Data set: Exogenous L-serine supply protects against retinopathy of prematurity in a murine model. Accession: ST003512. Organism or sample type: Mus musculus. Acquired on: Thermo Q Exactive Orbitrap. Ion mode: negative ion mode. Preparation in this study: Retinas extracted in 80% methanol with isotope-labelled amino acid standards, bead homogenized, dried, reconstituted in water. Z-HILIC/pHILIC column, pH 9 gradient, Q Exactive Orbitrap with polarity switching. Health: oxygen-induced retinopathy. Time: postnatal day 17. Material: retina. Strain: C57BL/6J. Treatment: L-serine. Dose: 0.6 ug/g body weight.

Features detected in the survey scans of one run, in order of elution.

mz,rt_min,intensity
320.8422,21.93,7.8e4
145.0505,21.93,4.5e4
91.0289,21.93,3.9e4
360.7963,21.93,3.4e4
94.9963,21.93,2.2e4
260.9045,21.93,1.9e4
322.8404,21.93,1.9e4
84.0078,21.93,1.6e4
150.9456,21.93,1.4e4
442.7804,21.93,1.4e4
127.8959,21.93,1.2e4
398.7905,21.96,8.7e4
133.0505,21.96,2.4e4
183.9333,21.96,2.2e4
149.0454,21.96,1.6e4
162.0658,21.96,1.6e4
216.0878,21.96,1.5e4
95.0238,21.96,1.5e4
82.0397,21.96,1.5e4
107.0237,21.96,1.4e4
190.0720,21.96,1.3e4
198.0770,21.96,1.3e4
223.8874,21.96,1.2e4
160.0502,21.96,1.2e4
125.8975,21.99,2.1e4
220.8258,21.99,1.9e4
244.9305,21.99,1.3e4
82.9732,22.01,2.6e4
216.9145,22.01,1.6e4
112.9608,22.01,1.5e4
162.9199,22.04,3.4e4
440.8013,22.04,3.0e4
262.8826,22.04,2.9e4
204.8572,22.04,2.7e4
178.9756,22.04,2.2e4
198.8636,22.04,2.1e4
122.9409,22.04,1.7e4
449.7917,22.04,1.6e4
138.9693,22.04,1.4e4
220.9444,22.04,1.2e4
554.7528,22.07,9.7e4
371.8454,22.07,6.0e4
204.9646,22.07,4.3e4
244.9736,22.07,2.8e4
228.9930,22.07,2.8e4
122.9906,22.07,2.7e4
364.8573,22.07,2.6e4
872.6463,22.07,2.6e4
556.7505,22.07,2.5e4
180.9900,22.07,2.5e4
766.6810,22.07,2.4e4
610.7192,22.07,2.2e4
78.3844,22.07,2.1e4
222.9136,22.07,2.0e4
188.9643,22.07,1.9e4
176.9743,22.07,1.8e4
152.9557,22.07,1.5e4
100.0003,22.07,1.5e4
140.9443,22.07,1.4e4
88.4887,22.07,1.3e4
157.3132,22.07,1.3e4
203.9852,22.07,1.2e4
115.5769,22.07,1.1e4
383.8547,22.09,7.0e4
644.7431,22.09,6.9e4
162.9960,22.09,6.4e4
408.8536,22.09,4.7e4
500.8232,22.09,3.9e4
145.9821,22.09,3.6e4
372.8764,22.09,2.6e4
266.9126,22.09,2.5e4
84.7122,22.09,2.3e4
222.9224,22.09,2.3e4
228.8694,22.09,2.2e4
750.7066,22.09,2.1e4
88.4902,22.09,2.1e4
244.8368,22.09,2.0e4
178.8900,22.09,1.8e4
356.9030,22.09,1.7e4
135.9436,22.09,1.7e4
399.8285,22.09,1.7e4
188.8919,22.09,1.6e4
353.9580,22.09,1.6e4
856.6715,22.09,1.5e4
78.3539,22.09,1.4e4
134.0442,22.09,1.4e4
469.8225,22.09,1.4e4
596.7433,22.09,1.4e4
187.2182,22.09,1.3e4
372.8442,22.09,1.3e4
87.2973,22.09,1.2e4
81.5469,22.09,1.2e4
363.8586,22.12,9.2e4
312.9130,22.12,8.1e4
578.7715,22.12,7.9e4
562.7976,22.12,7.8e4
516.7968,22.12,6.4e4
506.8311,22.12,6.0e4
660.7171,22.12,5.7e4
82.9734,22.12,4.8e4
532.7710,22.12,4.0e4
347.8845,22.12,4.0e4
391.8418,22.12,2.8e4
546.8236,22.12,2.8e4
158.9488,22.12,2.5e4
78.3858,22.12,2.5e4
367.8806,22.12,2.5e4
218.9253,22.12,2.5e4
161.9561,22.12,2.5e4
94.9626,22.12,2.3e4
477.8094,22.12,2.1e4
888.6189,22.12,2.0e4
186.0771,22.12,2.0e4
157.0505,22.12,1.9e4
100.9658,22.12,1.8e4
612.7950,22.12,1.8e4
157.3153,22.12,1.8e4
394.8585,22.12,1.7e4
342.8819,22.12,1.7e4
82.0285,22.12,1.7e4
221.9460,22.12,1.6e4
100.6820,22.12,1.6e4
485.7966,22.12,1.6e4
115.5788,22.12,1.5e4
700.7093,22.12,1.5e4
69.9180,22.12,1.5e4
484.8487,22.12,1.5e4
238.8875,22.12,1.4e4
138.9104,22.12,1.4e4
684.3246,22.12,1.4e4
629.2605,22.12,1.4e4
172.0615,22.12,1.3e4
78.3546,22.12,1.3e4
226.5344,22.12,1.3e4
424.8275,22.14,8.5e4
628.7688,22.14,5.8e4
594.7453,22.14,5.8e4
375.8676,22.14,5.5e4
388.8506,22.14,3.2e4
410.8325,22.14,2.9e4
84.7132,22.14,2.8e4
302.8894,22.14,2.5e4
190.9537,22.14,1.7e4
684.7359,22.14,1.6e4
629.2510,22.14,1.5e4
220.8275,22.14,1.5e4
114.9999,22.14,1.5e4
462.3051,22.14,1.5e4
828.0266,22.14,1.5e4
78.3838,22.14,1.2e4
518.7944,22.14,1.2e4
69.9170,22.14,1.2e4
300.8710,22.16,8.6e4
134.9717,22.16,6.6e4
490.7791,22.16,3.4e4
120.0553,22.16,2.8e4
175.0611,22.16,2.4e4
196.9640,22.16,2.4e4
105.0444,22.16,2.3e4
118.0396,22.16,2.2e4
178.9761,22.16,2.1e4
88.4894,22.16,2.1e4
90.0085,22.16,2.0e4
188.9849,22.16,2.0e4
159.0662,22.16,1.9e4
138.9698,22.16,1.8e4
171.0662,22.16,1.8e4
202.9386,22.16,1.7e4
134.0426,22.16,1.7e4
462.3102,22.16,1.6e4
202.0720,22.16,1.6e4
69.9175,22.16,1.6e4
310.9755,22.16,1.5e4
441.8006,22.16,1.5e4
302.8692,22.16,1.5e4
575.0168,22.16,1.4e4
184.9342,22.16,1.3e4
173.0455,22.16,1.2e4
240.8885,22.16,1.2e4
599.7479,22.16,1.2e4
279.6685,22.16,1.1e4
379.8323,22.18,3.3e4
141.9722,22.18,2.8e4
180.9368,22.18,2.6e4
426.8063,22.18,2.4e4
782.6547,22.18,2.0e4
78.3850,22.18,2.0e4
100.6813,22.18,1.7e4
102.9885,22.18,1.6e4
387.8193,22.18,1.3e4
159.0080,22.20,6.3e4
450.7863,22.20,6.3e4
384.8149,22.20,6.1e4
504.7549,22.20,4.5e4
204.9663,22.20,2.9e4
306.8665,22.20,2.2e4
118.9624,22.20,2.0e4
220.9455,22.20,1.9e4
506.7526,22.20,1.7e4
572.7249,22.20,1.6e4
122.9914,22.20,1.6e4
101.0040,22.20,1.3e4
501.7711,22.20,1.3e4
184.9280,22.22,5.9e4
570.7271,22.22,4.6e4
282.8864,22.22,3.5e4
466.7601,22.22,2.8e4
676.6907,22.22,2.8e4
400.7887,22.22,2.7e4
493.7837,22.22,2.7e4
156.9416,22.22,2.5e4
404.8244,22.22,2.0e4
520.7286,22.22,1.9e4
586.7004,22.22,1.9e4
224.8822,22.22,1.6e4
316.8449,22.22,1.6e4
98.9473,22.22,1.3e4
692.6643,22.22,1.2e4
221.8893,22.24,5.4e4
82.9734,22.24,2.5e4
161.9512,22.24,1.4e4
189.0768,22.24,1.2e4
131.0349,22.26,4.1e4
196.9047,22.26,2.9e4
548.7444,22.26,1.8e4
238.8580,22.28,1.0e5
97.9825,22.28,4.5e4
292.8265,22.28,3.9e4
414.7646,22.28,1.6e4
210.8805,22.28,1.5e4
116.9355,22.30,2.2e4
120.0188,22.32,2.9e4
336.8162,22.32,1.8e4
172.9156,22.32,1.6e4
81.0445,22.34,1.6e4
185.0893,22.37,6.5e4
116.9811,22.37,2.3e4
116.9356,22.37,1.5e4
294.8244,22.37,1.4e4
94.9962,22.39,2.4e4
183.9639,22.39,1.2e4
237.8632,22.39,1.1e4
229.0793,22.41,2.1e4
201.0632,22.44,3.2e4
245.0532,22.46,3.7e4
94.9628,22.46,2.2e4
116.9815,22.46,1.4e4
230.0745,22.48,1.2e4
94.9622,22.59,2.5e4
205.0932,22.62,1.3e4
195.0849,22.64,4.3e4
211.0589,22.66,4.5e4
194.0323,22.66,2.2e4
178.0584,22.68,2.4e4
156.0763,22.68,1.5e4
221.0672,22.68,1.5e4
138.0920,22.71,3.8e4
134.0458,23.10,1.2e4
187.1073,23.10,1.1e4
149.0455,23.14,1.2e4
94.9956,23.21,2.1e4
94.9621,23.23,2.5e4
94.9627,23.28,2.7e4
159.1124,23.40,7.1e4
187.1073,23.54,1.5e4
94.9958,23.60,3.1e4
94.9957,23.93,3.2e4
95.9843,24.18,4.9e4
94.9622,24.20,3.3e4
120.0188,24.23,2.9e4
254.8735,24.23,1.7e4
94.9626,24.46,3.4e4
107.0430,24.50,2.0e4
95.0237,24.53,1.5e4
161.0455,24.53,1.3e4
149.0454,24.53,1.1e4
156.9428,24.57,3.3e4
172.9153,24.60,2.3e4
95.9843,24.64,3.1e4
272.8820,24.69,1.6e4
94.9962,24.73,3.3e4
108.0189,24.73,1.6e4
94.9622,24.85,3.4e4
95.9843,24.85,2.6e4
149.0454,24.90,1.3e4
172.9158,24.92,2.0e4
172.9985,24.96,1.2e4
95.9843,25.04,2.6e4
94.9957,25.13,3.6e4
332.8507,25.13,1.2e4
163.0610,25.15,3.7e4
90.0085,25.15,1.9e4
194.9384,25.17,5.3e4
172.9154,25.20,2.4e4
95.9843,25.20,2.2e4
147.0661,25.20,1.7e4
162.0657,25.20,1.5e4
160.0501,25.20,1.2e4
172.9984,25.31,1.5e4
94.9625,25.36,3.7e4
95.9843,25.36,2.0e4
194.9383,25.47,5.6e4
120.0189,25.47,2.8e4
165.0179,25.52,2.2e4
94.9622,25.64,3.9e4
172.9153,25.64,2.6e4
194.9383,25.75,6.0e4
94.9958,25.80,3.9e4
172.9973,25.82,1.7e4
172.9156,25.89,2.6e4
94.9626,25.93,3.9e4
95.9843,25.96,1.5e4
94.9962,26.02,3.8e4
172.9983,26.02,1.8e4
136.9350,26.02,1.5e4
194.9384,26.09,6.9e4
94.9626,26.09,3.8e4
172.9153,26.16,2.7e4
94.9623,26.21,3.9e4
178.9822,26.21,2.9e4
194.9384,26.28,6.7e4
94.9630,26.30,1.5e4
96.9683,26.37,3.9e4
222.9135,26.39,1.7e4
203.8330,26.46,2.2e4
136.9350,26.46,1.6e4
120.0189,26.49,2.9e4
194.9384,26.51,8.1e4
176.9277,26.62,1.5e4
94.9962,26.69,3.7e4
172.9161,26.69,2.0e4
172.9985,26.69,1.7e4
214.8315,26.74,1.2e4
172.9150,26.78,3.1e4
175.0611,26.78,1.2e4
94.9957,26.85,4.1e4
172.9972,26.85,2.0e4
172.9150,27.15,3.0e4
120.0188,27.18,2.9e4
83.0238,27.24,6.8e4
131.0349,27.24,2.4e4
90.0085,27.24,1.9e4
108.0189,27.24,1.6e4
194.9044,27.27,9.5e4
194.9384,27.27,8.9e4
172.9160,27.29,2.5e4
94.9960,27.31,4.0e4
172.9977,27.43,2.3e4
154.9810,27.43,1.2e4
94.9625,27.50,4.1e4
172.9150,27.50,3.0e4
94.9958,27.66,4.2e4
176.9277,27.66,2.0e4
136.9351,27.66,1.7e4
156.9501,27.77,1.4e4
136.9350,27.82,1.9e4
172.9153,27.84,3.2e4
94.9626,27.87,4.1e4
120.0188,27.87,3.1e4
175.0611,27.91,1.3e4
94.9955,28.00,3.6e4
94.9622,28.03,4.1e4
154.9114,28.03,1.2e4
94.9628,28.09,3.8e4
108.0189,28.14,1.3e4
94.9955,28.21,3.4e4
81.0445,28.23,1.6e4
136.9350,28.26,1.8e4
94.9622,28.28,4.2e4
120.0189,28.28,3.2e4
145.0505,28.30,3.3e4
157.0504,28.30,1.5e4
175.0611,28.30,1.3e4
90.0085,28.30,1.3e4
136.9350,28.35,1.9e4
94.9960,28.42,4.3e4
172.9974,28.42,2.4e4
154.9806,28.42,1.3e4
147.0282,28.42,1.2e4
107.0237,28.48,1.3e4
171.0662,28.53,1.1e4
176.9277,28.55,2.0e4
136.9350,28.55,1.8e4
94.9961,28.60,4.2e4
94.9628,28.74,3.2e4
94.9625,28.80,4.4e4
136.9350,28.83,1.7e4
120.0188,28.92,2.9e4
136.9349,28.99,2.1e4
94.9959,29.13,4.3e4
107.0349,29.15,6.7e4
136.9350,29.27,1.8e4
172.9967,29.29,2.4e4
131.0348,29.33,1.6e4
94.9622,29.36,4.2e4
126.9035,29.40,6.5e4
136.9350,29.47,1.9e4
136.9349,29.56,1.8e4
172.9980,29.77,2.5e4
